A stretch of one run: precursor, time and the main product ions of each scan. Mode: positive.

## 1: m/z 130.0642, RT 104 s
103.0531; 0.13
112.0734; 0.05
130.0630; 1.00

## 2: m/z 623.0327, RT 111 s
125.9917; 0.04
204.9746; 0.04
245.9359; 0.04
269.9360; 0.04
274.9292; 0.03
287.9434; 0.05
289.9418; 0.07
290.9236; 0.04
291.9361; 0.06
311.9416; 0.05
329.9584; 0.06
331.9519; 0.14
349.9622; 0.04
351.9568; 0.09
352.9436; 0.04
353.9528; 0.06
354.9395; 0.04
373.9632; 0.05
391.9741; 0.04
393.9688; 0.23
395.9638; 0.03
411.9834; 0.03
413.9788; 0.14
414.9681; 0.03
415.9725; 0.16
455.9862; 0.25
457.9860; 0.09
475.9930; 0.21
477.9890; 0.42
478.9844; 0.06
540.0048; 1.00
541.0072; 0.12
558.0159; 0.32
559.0182; 0.05
623.0309; 0.88

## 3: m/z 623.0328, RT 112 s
204.9732; 0.05
247.9261; 0.03
248.9789; 0.04
267.9378; 0.03
269.9367; 0.04
287.9487; 0.06
289.9434; 0.08
290.9275; 0.04
291.9378; 0.03
311.9476; 0.03
329.9622; 0.04
331.9505; 0.13
333.9488; 0.04
349.9644; 0.04
351.9608; 0.09
352.9453; 0.04
353.9537; 0.04
373.9630; 0.05
391.9767; 0.04
393.9711; 0.26
395.9648; 0.06
413.9743; 0.15
415.9684; 0.12
416.9628; 0.03
455.9887; 0.22
457.9781; 0.06
475.9916; 0.22
477.9874; 0.40
478.9814; 0.06
496.0059; 0.03
540.0046; 1.00
541.0111; 0.15
558.0179; 0.36
559.0174; 0.04
602.0242; 0.03
623.0314; 0.88

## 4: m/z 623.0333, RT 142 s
125.9884; 0.04
269.9372; 0.05
274.9298; 0.04
287.9463; 0.06
289.9430; 0.07
290.9265; 0.05
291.9369; 0.04
309.9496; 0.03
329.9584; 0.04
331.9558; 0.13
333.9516; 0.05
349.9676; 0.04
351.9584; 0.11
352.9446; 0.04
353.9576; 0.06
373.9606; 0.05
393.9688; 0.25
395.9657; 0.05
411.9679; 0.04
413.9779; 0.16
415.9699; 0.17
416.9563; 0.04
455.9887; 0.22
457.9830; 0.07
475.9939; 0.25
477.9876; 0.40
478.9935; 0.06
539.8724; 0.04
540.0062; 1.00
541.0060; 0.13
558.0175; 0.38
559.0109; 0.04
623.0317; 0.99

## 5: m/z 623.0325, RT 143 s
125.9898; 0.06
204.9741; 0.04
247.9249; 0.04
269.9348; 0.05
287.9505; 0.05
289.9413; 0.10
290.9308; 0.06
291.9362; 0.05
309.9464; 0.04
311.9468; 0.04
329.9503; 0.05
331.9531; 0.15
333.9513; 0.05
349.9638; 0.04
351.9551; 0.10
352.9377; 0.04
353.9607; 0.05
373.9614; 0.04
391.9739; 0.04
393.9713; 0.26
395.9614; 0.05
413.9764; 0.17
414.9607; 0.04
415.9716; 0.14
416.9615; 0.04
455.9867; 0.23
457.9826; 0.09
475.9937; 0.23
477.9904; 0.44
478.9883; 0.06
494.0071; 0.04
540.0060; 1.00
541.0092; 0.11
558.0175; 0.33
559.0190; 0.04
623.0329; 0.99

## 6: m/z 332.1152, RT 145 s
107.0811; 0.08
119.0876; 0.05
121.1015; 0.03
126.0188; 0.09
134.0930; 0.03
135.0788; 1.00
136.0823; 0.15
137.0927; 0.15
138.0903; 0.03
148.0710; 0.04
149.0564; 0.04
161.0854; 0.04
161.1219; 0.04
162.0867; 0.04
162.9963; 0.05
163.0419; 0.07
163.0742; 0.45
164.0722; 0.11
165.1004; 0.03
170.0734; 0.03
176.0750; 0.05
179.0984; 0.04
189.0911; 0.05
201.0630; 0.03
204.1339; 0.03
220.0085; 0.03
224.0905; 0.04
242.0833; 0.04
246.0824; 0.05
270.0724; 0.04
286.0793; 0.03
286.1036; 0.03
288.0886; 0.17
289.0902; 0.05
314.0695; 0.05
314.1060; 0.04

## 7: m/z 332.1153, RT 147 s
95.0484; 0.03
107.0849; 0.11
109.1011; 0.03
123.0743; 0.03
126.0155; 0.14
133.0914; 0.03
135.0791; 1.00
136.0842; 0.10
137.0916; 0.24
138.0737; 0.02
138.0934; 0.03
149.0345; 0.02
149.0934; 0.02
160.1088; 0.06
161.1083; 0.05
162.0825; 0.03
162.1032; 0.03
163.0746; 0.56
163.1137; 0.02
164.0817; 0.06
164.1457; 0.04
165.0854; 0.03
166.0784; 0.03
180.1039; 0.03
189.0934; 0.06
206.1483; 0.03
220.0628; 0.02
242.0832; 0.03
246.0733; 0.03
256.0727; 0.02
260.0898; 0.04
270.0814; 0.06
272.0941; 0.02
288.0854; 0.16
289.0774; 0.03
314.1160; 0.03

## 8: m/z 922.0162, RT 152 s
174.0222; 0.04
234.1419; 0.04
314.0233; 0.05
314.0801; 0.04
314.1068; 0.04
370.1259; 0.04
394.0601; 0.05
406.1219; 0.04
507.0512; 0.03
519.0776; 0.04
586.2029; 0.03
789.9489; 0.04
842.0862; 0.04
919.1644; 0.04
922.0139; 1.00

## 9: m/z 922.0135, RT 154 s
209.1198; 0.03
239.0270; 0.03
249.1034; 0.03
301.0639; 0.06
302.0650; 0.03
314.0962; 0.09
336.0733; 0.03
368.1123; 0.03
390.1054; 0.03
394.0721; 0.08
397.0795; 0.04
433.9349; 0.03
497.2711; 0.03
621.9895; 0.03
922.0154; 1.00

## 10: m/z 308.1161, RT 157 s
95.0831; 0.07
96.0590; 0.05
105.0671; 0.11
107.0866; 0.08
108.0118; 0.06
109.0131; 0.06
109.0667; 0.06
109.1008; 0.29
119.0836; 0.11
123.0443; 0.05
123.0771; 0.51
123.1120; 0.15
126.0203; 0.37
135.0776; 0.15
137.0636; 0.06
137.0941; 1.00
139.1066; 0.06
140.0366; 0.35
141.0412; 0.06
142.0315; 0.09
149.0942; 0.06
163.0731; 0.20
164.0759; 0.06
165.0570; 0.07
165.0906; 0.39
165.1487; 0.05
166.0938; 0.12
204.0488; 0.06
208.0308; 0.08
213.0929; 0.05
216.1023; 0.06
220.1002; 0.08
222.0652; 0.06
247.0708; 0.06
248.0938; 0.07
262.1079; 0.11

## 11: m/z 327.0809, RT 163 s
105.0704; 0.04
126.0214; 0.04
126.0560; 0.04
134.0411; 0.08
136.0559; 0.03
140.0394; 0.05
145.0817; 0.05
147.0947; 0.09
148.0044; 0.05
149.0973; 0.04
152.0650; 0.08
153.0726; 0.05
162.0933; 0.05
165.0218; 0.05
173.0731; 0.15
175.0264; 0.03
181.9515; 0.04
182.0124; 0.05
182.0485; 0.76
183.0514; 0.11
184.0424; 0.04
191.0806; 1.00
192.0864; 0.16
194.1320; 0.04
208.0286; 0.64
209.0181; 0.09
210.0200; 0.04
216.0397; 0.04
226.1189; 0.04
226.1465; 0.04
228.0969; 0.05
233.0350; 0.14
251.0500; 0.10
307.1211; 0.10
325.1335; 0.06
327.0767; 0.25

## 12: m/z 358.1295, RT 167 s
105.0667; 0.05
107.0876; 0.04
119.0844; 0.05
126.0190; 0.05
131.0833; 0.04
135.0771; 0.18
145.0982; 0.06
147.0801; 0.13
148.0860; 0.04
149.0952; 1.00
150.0974; 0.11
163.0715; 0.08
163.1109; 0.14
173.0925; 0.10
175.0746; 0.24
177.0900; 0.05
183.0600; 0.03
187.1119; 0.08
188.1117; 0.05
189.0883; 0.03
189.1256; 0.04
190.0130; 0.03
191.1044; 0.91
192.1077; 0.11
205.1208; 0.22
206.1191; 0.03
215.1069; 0.06
233.1159; 0.07
258.0738; 0.06
282.0815; 0.04
300.0894; 0.14
301.0799; 0.04
302.0690; 0.03
302.1011; 0.05
340.1278; 0.03
358.1324; 0.06

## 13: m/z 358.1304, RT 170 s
107.0886; 0.03
119.0826; 0.03
126.0109; 0.03
126.0212; 0.04
131.0868; 0.02
135.0780; 0.13
145.1000; 0.03
147.0795; 0.15
148.0898; 0.03
149.0947; 1.00
150.0988; 0.12
159.1151; 0.04
162.0989; 0.02
163.0684; 0.07
163.1116; 0.10
173.0918; 0.08
173.1229; 0.02
175.0745; 0.25
175.1091; 0.03
177.0909; 0.03
187.1113; 0.08
189.1280; 0.04
191.1045; 0.90
192.1071; 0.09
193.1183; 0.04
205.1211; 0.22
206.1232; 0.04
215.1040; 0.04
233.1125; 0.07
258.0767; 0.03
282.0779; 0.05
288.0892; 0.02
300.0907; 0.17
302.0994; 0.04
316.1204; 0.02
340.1103; 0.02

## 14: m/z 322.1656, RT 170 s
116.0118; 0.07
119.0853; 0.07
120.0125; 0.06
123.1141; 0.14
129.0744; 0.06
130.0442; 0.10
140.0372; 1.00
141.0410; 0.08
145.0846; 0.06
145.1040; 0.09
147.9977; 0.07
157.1033; 0.08
166.0120; 0.06
177.0874; 0.15
189.0468; 0.06
191.0796; 0.07
193.1210; 0.06
209.0598; 0.11
209.0836; 0.07
216.0608; 0.06
225.1601; 0.07
236.0722; 0.08
248.0973; 0.16
275.2000; 0.06
276.0849; 0.06
302.0836; 0.06

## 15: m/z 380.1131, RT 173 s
107.0855; 0.14
119.0826; 0.14
126.0183; 0.39
135.0815; 0.19
138.0562; 0.11
148.0044; 0.61
149.0973; 0.14
159.1176; 0.24
164.0724; 0.10
166.0434; 0.11
173.1350; 0.13
175.0748; 0.91
176.0819; 0.17
180.0561; 0.09
182.0837; 0.19
191.1075; 0.24
205.1212; 0.33
214.0970; 0.09
215.1177; 0.11
217.1236; 0.13
226.0870; 0.13
233.1176; 1.00
236.0582; 0.18
241.1006; 0.17
242.1002; 0.10
254.1201; 0.12
255.0979; 0.61
256.0946; 0.15
268.0932; 0.14
269.0934; 0.10
272.0818; 0.09
287.1016; 0.27
301.1216; 0.13
347.1277; 0.34
348.1313; 0.10
380.1083; 0.26

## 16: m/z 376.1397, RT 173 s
109.0657; 0.08
126.0224; 0.13
135.0785; 0.11
147.0791; 0.07
149.0556; 0.10
149.0929; 0.24
150.0916; 0.09
160.0734; 0.08
161.0950; 0.14
163.0670; 0.07
163.1079; 0.13
166.0840; 0.07
173.0957; 0.11
177.0506; 0.13
188.1051; 0.17
189.0865; 0.10
191.0589; 0.08
191.1046; 1.00
192.1082; 0.12
205.1252; 0.19
207.0969; 0.10
215.1046; 0.07
226.0827; 0.06
227.1247; 0.11
232.0574; 0.07
233.1171; 0.33
241.0932; 0.15
255.0881; 0.07
268.0976; 0.10
287.1074; 0.13
300.0868; 0.20
301.1163; 0.16
314.0973; 0.08
340.1266; 0.07
347.1168; 0.10
358.1331; 0.11

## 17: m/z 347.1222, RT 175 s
126.0194; 0.17
133.0621; 0.19
135.0817; 0.24
138.0520; 0.35
140.0325; 0.18
161.0943; 0.56
164.0696; 0.26
166.0486; 0.24
175.1099; 0.47
182.0828; 0.32
198.0898; 0.26
203.1056; 0.23
212.1058; 0.20
213.0988; 0.29
214.0824; 0.21
226.0843; 1.00
227.0829; 0.46
228.0895; 0.24
240.0945; 0.20
241.0989; 0.84
242.1078; 0.27
255.1115; 0.24
259.1095; 0.35
260.1082; 0.20
265.0944; 0.18
268.0981; 0.36
269.0872; 0.40
283.1078; 0.65
284.1013; 0.18
286.1033; 0.24
287.1006; 0.85
288.1123; 0.25
301.1171; 0.53
311.1032; 0.19
319.1237; 0.23
347.1191; 0.60

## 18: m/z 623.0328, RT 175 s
125.9905; 0.04
269.9308; 0.04
274.9320; 0.04
287.9461; 0.05
289.9441; 0.10
290.9266; 0.05
291.9374; 0.05
292.9230; 0.03
311.9514; 0.04
329.9570; 0.05
331.9544; 0.12
349.9565; 0.03
351.9611; 0.10
352.9379; 0.03
353.9589; 0.04
373.9663; 0.04
391.9710; 0.03
393.9729; 0.21
395.9692; 0.04
413.9764; 0.17
415.9727; 0.15
455.9849; 0.18
457.9824; 0.07
475.9929; 0.17
477.9886; 0.35
478.9848; 0.05
540.0065; 1.00
541.0073; 0.14
542.0093; 0.03
558.0151; 0.34
559.0185; 0.03
623.0317; 0.86

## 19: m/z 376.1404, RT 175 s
126.0215; 0.10
138.0548; 0.14
145.1028; 0.08
149.0964; 0.22
153.0527; 0.16
161.0972; 0.08
162.0242; 0.09
163.1129; 0.30
166.0452; 0.18
173.0923; 0.15
175.0723; 0.12
177.0556; 0.15
182.0785; 0.18
188.1059; 0.31
189.1020; 0.23
191.1053; 1.00
192.1107; 0.14
198.0893; 0.10
205.1233; 0.14
212.1028; 0.10
215.1054; 0.09
226.0855; 0.15
227.1249; 0.18
233.1143; 0.25
241.0971; 0.35
259.1122; 0.14
268.0945; 0.10
269.0903; 0.09
283.1036; 0.14
287.1032; 0.25
301.0787; 0.10
301.1161; 0.21
302.0995; 0.10
319.1282; 0.21
347.1258; 0.41
358.1258; 0.09

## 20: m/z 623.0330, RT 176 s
287.9456; 0.05
289.9381; 0.07
290.9279; 0.04
291.9346; 0.06
329.9565; 0.04
331.9535; 0.14
332.9390; 0.03
333.9453; 0.04
351.9563; 0.09
352.9466; 0.04
353.9518; 0.04
373.9618; 0.06
391.9822; 0.04
393.9717; 0.23
395.9694; 0.05
411.9812; 0.03
413.9765; 0.13
415.9714; 0.16
455.9853; 0.20
457.9852; 0.06
475.9953; 0.26
477.9868; 0.46
478.9828; 0.05
540.0059; 1.00
541.0105; 0.15
558.0179; 0.31
559.0161; 0.04
623.0325; 0.94

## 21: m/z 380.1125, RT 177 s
138.0524; 0.51
148.0032; 0.24
164.0702; 0.19
166.0490; 0.46
175.0723; 0.22
182.0769; 0.35
198.0893; 0.17
212.0975; 0.15
214.0747; 0.23
215.0818; 0.18
226.0811; 0.55
227.0847; 0.33
228.0864; 0.15
233.1141; 0.58
240.1019; 0.21
241.0970; 0.96
242.0972; 0.23
255.1083; 0.21
256.0997; 0.19
259.1090; 0.31
260.0907; 0.15
265.0972; 0.20
268.0927; 0.27
269.0892; 0.50
270.0939; 0.15
283.1042; 0.52
286.1071; 0.34
287.1026; 0.99
288.1068; 0.19
301.1178; 0.80
302.1205; 0.19
311.1020; 0.23
319.1260; 0.52
329.1086; 0.16
347.1230; 1.00
348.1356; 0.17

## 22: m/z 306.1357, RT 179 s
95.0828; 0.07
96.9959; 0.05
98.0110; 0.05
105.0704; 0.12
117.0656; 0.05
119.0639; 0.05
120.0306; 0.05
121.0987; 0.26
123.0719; 0.05
126.0175; 0.16
128.0157; 0.05
128.0574; 0.05
131.0848; 0.13
135.1122; 0.06
139.0975; 0.06
140.0362; 1.00
140.0706; 0.07
141.0375; 0.06
145.0950; 0.10
151.0596; 0.06
151.1122; 0.24
152.1148; 0.06
157.1155; 0.05
165.1172; 0.05
179.1054; 0.05
208.0563; 0.05
223.1108; 0.07
226.1439; 0.05
228.1411; 0.06
259.0844; 0.06
270.9822; 0.07
290.9858; 0.05
291.2015; 0.05

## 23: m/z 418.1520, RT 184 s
126.0215; 0.07
135.0783; 0.27
137.0570; 0.37
147.0821; 0.10
147.1169; 0.08
149.0958; 0.23
157.1003; 0.07
161.0919; 0.05
161.1316; 0.07
163.0730; 0.05
167.0672; 0.09
171.1154; 0.06
175.0618; 0.06
175.1095; 0.47
177.0882; 0.14
187.1080; 0.09
189.1273; 0.66
190.1289; 0.12
193.1203; 0.40
199.1107; 0.09
205.1228; 0.18
208.0279; 0.06
215.1037; 0.07
217.1215; 1.00
218.1252; 0.10
229.1221; 0.06
233.1164; 0.34
234.0813; 0.05
235.1302; 0.26
257.1122; 0.06
275.1158; 0.06
302.0706; 0.06
302.1066; 0.19
342.1360; 0.81
343.1344; 0.12
360.1497; 0.15

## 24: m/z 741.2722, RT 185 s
126.0243; 0.06
148.0045; 0.18
177.0896; 0.12
180.0624; 0.09
189.1204; 0.04
198.0743; 0.24
217.0851; 0.05
217.1222; 0.33
218.1267; 0.07
219.1290; 0.04
233.1133; 0.06
234.1214; 0.04
235.1314; 0.34
255.0983; 0.04
257.1128; 0.07
298.0724; 0.20
324.0857; 0.22
325.0834; 0.06
342.1297; 0.12
344.1359; 0.05
347.1203; 0.04
360.1397; 0.08
361.1557; 0.03
362.1422; 0.04
363.9917; 0.04
364.1189; 0.56
365.1261; 0.14
366.0994; 0.04
367.1290; 0.03
380.1120; 0.26
381.1167; 0.10
381.1889; 0.04
382.1270; 1.00
383.1239; 0.21
384.1178; 0.06
404.1113; 0.08

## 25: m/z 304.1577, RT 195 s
95.0489; 0.04
95.0794; 0.10
105.0680; 0.26
106.0592; 0.04
107.0831; 0.13
109.0615; 0.08
109.0967; 0.04
112.0802; 0.02
119.0802; 0.08
121.0911; 0.03
122.0262; 0.05
123.0766; 0.04
123.1144; 0.19
124.0692; 0.03
124.1235; 0.04
135.0729; 0.03
136.0713; 0.05
137.0969; 0.05
137.1274; 0.04
139.0411; 0.03
139.0586; 0.02
139.9890; 0.03
140.0364; 1.00
141.0372; 0.06
146.0704; 0.03
147.1147; 0.09
149.0975; 0.06
161.0813; 0.03
165.1302; 0.03
175.0988; 0.03
186.0473; 0.05
205.1095; 0.03
236.0769; 0.04
240.0772; 0.03
243.1021; 0.04
245.0827; 0.03

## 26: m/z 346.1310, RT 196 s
95.0857; 0.06
105.0337; 0.08
109.0327; 0.06
121.0658; 0.14
121.1001; 0.06
126.0178; 0.15
131.0852; 0.12
132.0836; 0.08
133.1008; 0.10
135.0772; 0.08
137.0890; 0.06
147.0810; 0.17
159.0931; 0.09
160.0815; 0.07
161.0934; 0.24
162.0179; 1.00
162.0921; 0.08
164.0439; 0.06
165.0930; 0.18
175.0773; 0.06
175.1130; 0.20
176.1114; 0.08
179.0931; 0.07
185.0940; 0.06
193.1199; 0.13
203.1068; 0.33
204.1117; 0.09
221.1129; 0.08
222.1618; 0.13
222.1888; 0.23
223.1885; 0.12
286.1133; 0.06
288.0973; 0.07
314.1105; 0.08
326.1396; 0.17
328.1306; 0.07

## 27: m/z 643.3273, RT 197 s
107.0793; 0.05
121.9945; 0.03
137.1225; 0.03
139.9884; 0.05
140.0361; 0.97
142.0324; 0.09
147.1154; 0.13
148.1119; 0.04
163.1131; 0.03
165.1041; 0.07
165.1245; 0.06
175.1151; 0.04
191.1071; 0.04
193.1374; 0.03
207.0767; 0.02
209.0990; 0.03
217.0866; 0.03
233.1286; 0.03
262.0251; 0.02
267.0765; 0.03
281.1376; 0.02
283.1083; 0.04
286.1026; 0.04
302.1352; 0.02
304.1566; 1.00
305.1563; 0.17
306.1371; 0.03
310.2244; 0.03
316.1102; 0.03
319.1230; 0.03
326.1258; 0.05
340.0079; 0.02
342.1292; 0.03
344.1456; 0.02
360.0961; 0.04
366.1480; 0.02

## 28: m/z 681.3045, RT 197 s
123.1129; 0.03
137.1292; 0.05
140.0360; 1.00
141.0374; 0.07
142.0340; 0.07
147.1130; 0.13
165.1244; 0.10
175.1097; 0.04
187.1077; 0.03
189.0919; 0.03
189.1293; 0.03
191.0752; 0.03
191.1068; 0.03
193.1157; 0.03
217.1228; 0.07
235.1344; 0.08
241.0954; 0.03
255.1122; 0.04
283.1096; 0.05
284.1077; 0.03
301.1124; 0.03
302.1021; 0.07
302.1530; 0.03
304.1552; 0.98
305.1558; 0.14
306.1169; 0.04
306.1584; 0.07
316.1169; 0.06
320.1562; 0.03
322.1273; 0.03
342.1334; 0.11
343.1393; 0.05
358.1440; 0.04
360.0907; 0.03
360.1414; 0.05
366.1295; 0.12

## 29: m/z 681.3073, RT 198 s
123.1105; 0.10
139.9977; 0.07
140.0358; 1.00
147.9950; 0.09
165.1276; 0.09
191.1010; 0.11
217.1184; 0.26
218.1228; 0.09
235.1305; 0.17
241.0708; 0.08
241.0963; 0.12
255.0916; 0.13
255.1156; 0.15
257.0987; 0.08
283.1084; 0.52
284.1054; 0.13
301.1183; 0.64
302.1090; 0.22
304.1535; 0.91
305.1599; 0.13
306.1397; 0.29
316.0598; 0.08
316.1201; 0.11
322.1438; 0.08
326.1246; 0.15
342.1326; 0.36
343.0978; 0.07
344.1495; 0.08
358.1155; 0.08
360.1482; 0.21
361.0953; 0.08
361.1425; 0.13
364.1189; 0.14
366.1313; 0.17
368.1106; 0.15
382.1252; 0.16

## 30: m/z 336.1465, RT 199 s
95.0864; 0.03
105.0685; 0.10
107.0501; 0.05
107.0822; 0.09
109.0642; 0.07
109.0988; 0.05
119.0837; 0.27
121.0988; 0.08
123.0783; 0.04
123.1145; 0.05
126.0213; 0.29
127.0750; 0.04
133.0777; 0.04
133.0984; 0.12
142.0788; 0.04
145.1013; 0.09
147.1156; 1.00
148.1187; 0.07
149.0935; 0.08
151.1110; 0.28
157.0972; 0.11
163.1100; 0.07
165.1251; 0.76
166.1280; 0.09
173.0924; 0.06
175.1096; 0.55
176.1146; 0.05
191.1034; 0.22
192.1113; 0.03
193.1212; 0.66
194.1262; 0.07
222.9897; 0.05
255.0577; 0.20
260.9666; 0.09
278.9713; 0.13
336.1487; 0.04

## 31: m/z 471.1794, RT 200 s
107.0811; 0.05
108.0100; 0.06
111.0420; 0.10
111.0789; 0.11
117.0651; 0.06
119.0830; 0.17
123.0799; 0.08
124.0826; 0.04
126.0188; 0.54
128.0166; 0.05
135.0794; 0.05
137.0966; 0.07
139.0711; 0.04
149.0877; 0.04
159.1164; 0.08
161.1347; 0.13
162.1303; 0.04
175.1473; 0.31
176.1508; 0.09
177.1351; 0.05
185.1292; 0.31
186.1306; 0.07
193.1565; 0.15
203.0958; 0.06
203.1416; 0.34
204.1449; 0.05
221.1536; 1.00
222.1511; 0.08
239.1582; 0.06
243.0927; 0.05
248.1913; 0.08
282.2066; 0.05
328.0970; 0.04
328.1625; 0.19
329.1578; 0.07
346.1612; 0.19

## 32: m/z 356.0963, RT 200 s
108.0140; 0.07
109.0599; 0.10
119.0824; 0.08
121.0985; 0.11
126.0187; 0.55
131.0630; 0.09
131.0850; 0.38
135.0799; 0.17
143.0566; 0.09
147.0822; 0.15
147.9764; 0.07
148.0042; 1.00
149.0952; 0.64
163.1127; 0.11
164.1036; 0.09
165.1322; 0.12
175.0750; 0.12
175.1104; 0.11
177.0534; 0.14
177.0904; 0.14
185.0700; 0.12
189.1254; 0.09
191.1043; 0.86
192.1121; 0.11
193.0979; 0.10
205.1211; 0.12
206.0360; 0.07
213.0686; 0.07
220.1373; 0.10
230.1107; 0.16
233.1151; 0.10
274.1078; 0.09
277.0363; 0.67
278.0414; 0.24
300.0827; 0.11
302.1003; 0.09

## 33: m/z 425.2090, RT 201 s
126.0192; 0.02
183.0986; 0.02
187.1339; 0.20
188.1414; 0.25
189.1431; 0.05
200.1422; 0.08
201.1459; 0.04
209.1325; 0.02
213.1479; 0.03
214.1588; 0.03
217.1177; 0.02
218.1515; 0.02
226.1287; 0.03
226.1588; 0.23
227.1688; 0.02
238.1606; 0.03
240.1728; 0.28
241.1787; 0.05
242.1973; 0.02
267.1801; 0.04
268.0930; 0.04
268.1679; 0.65
269.1709; 0.16
270.1794; 0.12
271.1720; 0.03
300.0750; 0.02
300.1938; 1.00
301.1963; 0.17
302.1487; 0.02
302.2103; 0.21
303.2115; 0.04
326.2158; 0.02
393.1838; 0.27
394.1917; 0.04
395.1962; 0.03
425.2086; 0.52

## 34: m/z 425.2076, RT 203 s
107.0470; 0.07
126.0186; 0.19
133.1002; 0.11
145.0963; 0.08
147.0562; 0.10
148.0049; 0.09
153.0519; 0.08
161.0787; 0.08
177.0884; 0.08
180.0716; 0.09
187.1325; 0.29
188.1419; 0.36
200.1432; 0.16
206.1173; 0.07
208.0726; 0.07
213.1512; 0.11
218.1268; 0.07
226.1496; 0.17
227.1601; 0.17
240.1743; 0.43
242.1891; 0.12
255.0662; 0.08
256.1134; 0.09
267.1891; 0.18
268.1687; 1.00
269.1773; 0.21
270.1810; 0.22
285.1846; 0.07
300.1914; 0.87
301.1988; 0.22
302.1493; 0.09
302.2098; 0.53
393.1869; 0.38
394.1335; 0.11
395.1237; 0.07
425.2086; 0.55

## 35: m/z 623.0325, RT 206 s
204.9745; 0.03
287.9483; 0.05
289.9415; 0.07
290.9312; 0.05
291.9351; 0.04
309.9549; 0.03
329.9578; 0.04
331.9518; 0.12
333.9481; 0.04
349.9660; 0.03
351.9587; 0.09
352.9400; 0.03
353.9553; 0.05
393.9688; 0.19
395.9707; 0.04
413.9758; 0.15
415.9745; 0.11
455.9887; 0.18
457.9868; 0.05
475.9925; 0.20
477.9879; 0.42
478.9931; 0.05
539.8914; 0.04
540.0055; 1.00
541.0086; 0.13
558.0146; 0.33
559.0156; 0.04
623.0325; 0.97

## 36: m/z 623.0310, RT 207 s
125.9894; 0.05
247.9327; 0.04
269.9368; 0.06
287.9449; 0.05
289.9441; 0.08
290.9266; 0.05
291.9378; 0.05
292.9197; 0.04
329.9474; 0.04
331.9545; 0.17
333.9461; 0.04
349.9637; 0.05
351.9622; 0.08
353.9536; 0.04
373.9630; 0.05
393.9684; 0.26
395.9631; 0.05
413.9760; 0.18
415.9742; 0.15
455.9871; 0.22
457.9861; 0.08
475.9952; 0.26
477.9888; 0.41
478.9916; 0.05
494.0096; 0.03
540.0055; 1.00
541.0081; 0.12
558.0148; 0.37
559.0220; 0.05
602.0226; 0.04
623.0317; 0.92

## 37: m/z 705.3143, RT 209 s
109.0989; 0.29
123.1140; 0.10
141.0147; 0.20
149.1341; 0.17
163.1501; 0.10
171.0806; 0.22
181.0999; 0.11
191.1801; 0.12
197.0968; 0.10
197.1334; 0.12
201.1670; 0.10
203.1802; 0.11
211.1158; 0.11
235.1115; 0.27
235.1499; 0.15
237.1232; 0.15
241.1173; 0.10
253.1631; 0.10
263.1450; 0.30
264.1490; 0.10
291.1783; 0.11
311.0966; 0.16
319.2015; 0.10
345.1129; 0.14
347.1292; 0.13
347.2558; 0.10
363.1219; 0.20
375.2611; 0.59
376.2701; 0.32
393.2737; 0.46
394.2822; 0.12
401.1634; 0.12
457.2379; 0.65
458.2401; 0.22
475.2513; 1.00
476.2513; 0.26

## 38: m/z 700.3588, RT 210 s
141.0142; 0.17
159.0185; 0.08
159.1034; 0.08
177.1607; 0.12
241.1518; 0.09
255.1037; 0.11
255.2000; 0.15
263.1375; 0.12
279.1356; 0.09
325.2239; 0.09
325.2538; 0.14
339.2711; 0.08
342.1516; 0.14
349.2198; 0.09
358.1623; 0.14
360.1748; 0.14
367.2653; 0.14
368.2648; 0.09
369.2786; 0.11
386.2133; 0.08
391.2598; 0.15
392.2640; 0.09
408.2852; 0.27
409.2321; 0.11
409.2736; 0.35
414.2331; 0.09
426.3046; 0.33
427.2853; 0.12
444.2998; 0.14
452.2870; 0.22
453.2828; 0.10
470.2871; 1.00
471.2945; 0.43
472.2855; 0.09
488.2812; 0.12
523.2927; 0.18

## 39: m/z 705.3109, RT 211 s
109.0997; 0.39
110.1049; 0.13
135.0773; 0.14
141.0161; 0.28
143.0836; 0.14
149.1303; 0.18
169.1006; 0.11
171.0778; 0.19
191.1732; 0.15
195.1204; 0.12
197.0909; 0.13
219.1176; 0.11
225.1245; 0.12
235.1151; 0.18
247.1477; 0.12
257.2147; 0.12
263.1451; 0.17
265.1539; 0.12
319.1986; 0.18
345.1069; 0.13
347.1303; 0.16
373.1345; 0.14
375.2662; 0.63
376.2732; 0.23
377.2816; 0.21
393.2751; 0.66
394.2737; 0.15
457.2411; 0.82
458.2338; 0.24
475.1689; 0.13
475.2531; 1.00
476.2556; 0.31
477.2491; 0.16
493.2628; 0.14
529.3199; 0.12
533.2814; 0.12

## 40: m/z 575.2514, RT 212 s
107.0471; 0.07
147.1140; 0.06
151.0771; 0.06
165.1244; 0.19
173.0964; 0.15
177.0498; 0.06
183.1132; 0.09
197.0953; 0.88
198.0973; 0.18
199.1081; 0.07
211.1087; 0.15
213.1257; 0.63
214.1322; 0.11
215.1049; 0.25
229.1224; 0.13
239.1044; 0.18
241.1189; 0.12
249.0451; 0.07
257.1159; 1.00
258.1191; 0.14
259.1286; 0.09
275.1267; 0.22
276.1303; 0.08
355.0843; 0.10
361.2491; 0.07
363.2355; 0.06
373.0930; 0.08
377.2525; 0.07
379.2596; 0.13
405.2381; 0.16
423.2563; 0.30
424.2552; 0.08
441.2628; 0.37
442.2669; 0.12
539.2314; 0.24
540.2346; 0.09

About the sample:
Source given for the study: animalia
Mass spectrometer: maXis
Preparation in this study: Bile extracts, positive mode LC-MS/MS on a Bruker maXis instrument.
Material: bile
Method: positive mode LC-MS/MS, maXis
Data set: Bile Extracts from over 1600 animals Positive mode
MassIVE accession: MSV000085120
